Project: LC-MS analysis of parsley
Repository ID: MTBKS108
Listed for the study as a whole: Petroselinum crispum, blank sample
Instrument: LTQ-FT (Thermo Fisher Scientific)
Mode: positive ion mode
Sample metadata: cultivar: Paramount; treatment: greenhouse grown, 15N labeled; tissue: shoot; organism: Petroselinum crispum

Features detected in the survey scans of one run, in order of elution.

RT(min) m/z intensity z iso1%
99.34 938.5651 8.7e4 1 58
99.34 281.1628 4.8e4 2 21
99.34 794.5069 3.3e4 1 54
99.38 567.2821 1.2e5 1 15
99.38 562.3127 8.3e4 1 39
99.38 187.4452 6.7e4 - -
99.38 576.3425 6.1e4 1 18
99.38 365.1993 4.2e4 1 17
99.38 281.1665 3.6e4 - -
99.41 633.4163 8.8e4 - -
99.51 634.4197 3.8e4 1 25
99.54 299.2007 2.4e4 - -
99.64 172.7692 8.3e4 - -
99.64 546.3317 5.4e4 1 20
99.64 519.2957 5.0e4 - -
99.64 259.1525 4.5e4 - -
99.64 540.2276 2.5e4 - -
99.68 532.3160 1.2e5 1 17
99.68 321.1731 9.0e4 1 12
99.68 259.1497 6.0e4 - -
99.68 483.2632 2.7e4 - -
99.71 581.4000 4.1e4 - -
99.98 277.1467 8.5e4 1 12
99.98 367.1970 5.9e4 1 16
99.98 237.1364 3.9e4 - -
100.02 488.2897 1.1e5 1 15
100.02 712.4647 3.8e4 1 33
100.06 475.2723 8.7e4 - -
100.06 502.3054 5.6e4 1 16
100.06 158.0934 4.5e4 - -
100.09 938.5646 8.1e4 1 65
100.09 566.3122 6.9e4 1 36
100.09 474.2644 5.5e4 - -
100.09 237.1376 3.7e4 - -
100.09 237.1392 2.5e4 - -
100.13 815.4358 2.7e4 1 52
100.16 600.4197 5.7e4 1 55
100.16 583.4154 3.4e4 1 51
100.16 650.0414 2.5e4 - -
100.19 323.1706 1.2e5 1 12
100.19 526.2242 2.8e4 - -
100.19 143.4176 2.7e4 - -
100.19 215.1230 2.6e4 - -
100.22 444.2632 5.9e4 1 22
100.22 458.2790 3.8e4 - -
100.22 430.2398 3.2e4 1 24
100.26 526.2307 2.5e4 - -
100.33 970.6126 3.1e4 1 56
100.36 386.2211 1.2e5 1 13
100.36 1016.6071 5.9e4 1 54
100.36 581.6346 3.4e4 - -
100.40 526.2363 3.1e4 - -
100.40 562.3268 2.9e4 1 18
100.43 491.3162 2.4e4 - -
100.47 618.4290 8.6e4 1 36
100.47 581.6144 2.6e4 - -
100.54 866.5488 4.9e4 1 51
100.54 993.5089 2.8e4 1 66
100.54 339.1594 2.4e4 - -
100.61 747.4094 8.2e4 1 42
100.61 242.1653 2.7e4 3 27
100.65 691.4429 7.3e4 1 35
100.65 673.4323 5.1e4 1 36
100.65 529.3896 3.0e4 - -
100.68 731.4356 5.8e4 1 33
100.68 818.5431 3.7e4 1 55
100.68 650.0635 2.9e4 - -
100.68 615.3885 2.3e4 1 43
100.72 600.4190 3.6e4 - -
100.72 581.6448 2.5e4 - -
100.75 949.4831 6.5e4 1 52
100.75 552.3326 3.8e4 1 40
100.79 581.6562 2.9e4 - -
100.79 928.5107 2.9e4 1 51
100.89 421.2013 3.2e4 1 27
100.89 526.2597 2.7e4 - -
100.92 721.4537 3.5e4 1 39
100.92 581.6364 3.4e4 - -
100.95 442.2621 5.1e4 - -
100.95 889.4832 3.6e4 1 58
100.98 294.8499 4.8e4 - -
100.98 867.5006 4.5e4 1 56
100.98 442.2717 2.9e4 2 44
100.98 599.2809 2.7e4 - -
101.08 617.4215 8.0e4 - -
101.08 580.3281 4.5e4 1 38
101.08 526.2345 3.3e4 - -
101.14 840.4353 2.7e4 - -
101.17 420.2497 1.1e5 2 50
101.17 845.4572 1.0e5 1 47
101.17 823.4754 8.2e4 1 49
101.17 420.2577 7.6e4 2 42
101.17 581.6283 3.1e4 - -
101.17 650.0530 2.8e4 - -
101.20 841.4375 2.8e4 - -
101.23 452.2440 1.2e5 1 29
101.27 265.4956 2.4e4 - -
101.32 1381.3452 2.5e4 - -
101.35 581.6533 3.4e4 - -
101.35 613.9656 2.4e4 - -
101.38 810.4901 6.4e4 1 39
101.38 689.3981 5.0e4 1 34
101.38 817.3714 3.7e4 1 34
101.38 863.5181 3.3e4 1 47
101.38 613.9408 3.1e4 - -
101.38 634.3941 2.9e4 2 74
101.38 880.5340 2.5e4 1 56
101.41 205.1953 5.3e4 1 20
101.41 526.2581 3.2e4 - -
101.41 824.5067 2.6e4 1 45
101.44 375.2688 4.0e4 1 35
101.44 205.1943 2.4e4 - -
101.50 376.2223 5.5e4 2 26
101.50 405.2068 3.2e4 - -
101.53 581.6443 4.3e4 - -
101.53 650.0707 3.7e4 - -
101.53 690.7005 3.0e4 - -
101.53 736.7438 2.7e4 - -
101.53 505.3324 2.4e4 - -
101.53 552.5614 2.3e4 - -
101.56 600.4204 2.8e4 - -
101.56 785.4842 2.5e4 1 39
101.59 583.4374 5.7e4 1 34
101.59 336.3265 5.0e4 1 28
101.59 422.2909 2.9e4 - -
101.59 794.4597 2.8e4 1 41
101.62 745.4914 8.5e4 1 52
101.62 773.3479 7.0e4 1 35
101.62 780.4813 6.2e4 1 35
101.62 819.4913 4.7e4 1 44
101.62 836.5070 4.6e4 1 47
101.62 599.4112 4.1e4 1 44
101.62 526.2300 4.0e4 - -
101.62 188.1151 3.5e4 - -
101.62 150.4936 2.6e4 - -
101.62 386.6861 2.5e4 - -
101.62 386.6956 2.4e4 - -
101.62 188.1167 2.4e4 - -
101.65 550.3179 5.9e4 1 32
101.65 257.7986 4.1e4 - -
101.65 573.3318 3.5e4 - -
101.65 805.4756 3.5e4 1 46
101.65 822.4919 3.5e4 1 37
101.65 386.6890 3.3e4 - -
101.65 690.6664 3.2e4 - -
101.65 756.4363 2.6e4 - -
101.65 267.2110 2.5e4 - -
101.68 581.6083 4.3e4 - -
101.68 526.2215 4.2e4 - -
101.68 650.0377 3.8e4 - -
101.71 203.1796 5.0e4 1 21
101.73 643.5892 1.0e5 1 38
101.73 666.6056 9.7e4 1 39
101.73 393.2794 8.8e4 1 23
101.73 705.5657 3.6e4 1 51
101.73 581.6555 2.8e4 - -
101.73 203.1789 2.4e4 - -
101.76 354.7110 7.8e4 - -
101.76 736.7364 3.3e4 - -
101.76 937.8667 3.0e4 1 52
101.76 653.5743 3.0e4 1 39
101.78 581.6310 6.1e4 - -
101.78 526.2376 5.5e4 - -
101.78 736.7301 3.8e4 - -
101.78 243.1221 3.8e4 - -
101.78 141.6877 2.8e4 - -
101.81 650.0562 5.0e4 - -
101.81 1162.7031 2.4e4 1 43
101.83 792.4808 7.0e4 1 53
101.83 761.4488 5.1e4 1 25
101.83 355.2108 5.1e4 - -
101.83 778.4652 5.0e4 1 51
101.83 581.6427 5.0e4 - -
101.83 750.4332 3.9e4 1 44
101.86 736.4539 1.2e5 1 35
101.86 711.4337 9.0e4 1 18
101.86 775.4653 7.2e4 1 47
101.86 364.6750 5.8e4 - -
101.86 177.1081 5.4e4 - -
101.86 529.3054 4.5e4 - -
101.86 526.2470 4.4e4 - -
101.86 141.6878 3.8e4 - -
101.86 364.6814 3.5e4 - -
101.86 177.1095 3.3e4 - -
101.86 850.0649 3.1e4 - -
101.86 355.2069 3.0e4 - -
101.86 237.7977 2.4e4 - -
101.89 581.6179 5.9e4 - -
101.89 526.2272 5.5e4 - -
101.89 650.0416 5.4e4 - -
101.89 613.9291 4.0e4 - -
101.89 736.7105 3.8e4 - -
101.89 913.6802 3.5e4 1 38
101.89 405.2067 3.4e4 - -
101.89 480.4698 3.3e4 - -
101.89 1105.0489 3.2e4 - -
101.89 552.5379 3.1e4 - -
101.89 712.4128 3.1e4 1 33
101.92 580.3283 5.6e4 1 37
101.92 850.0473 2.6e4 - -
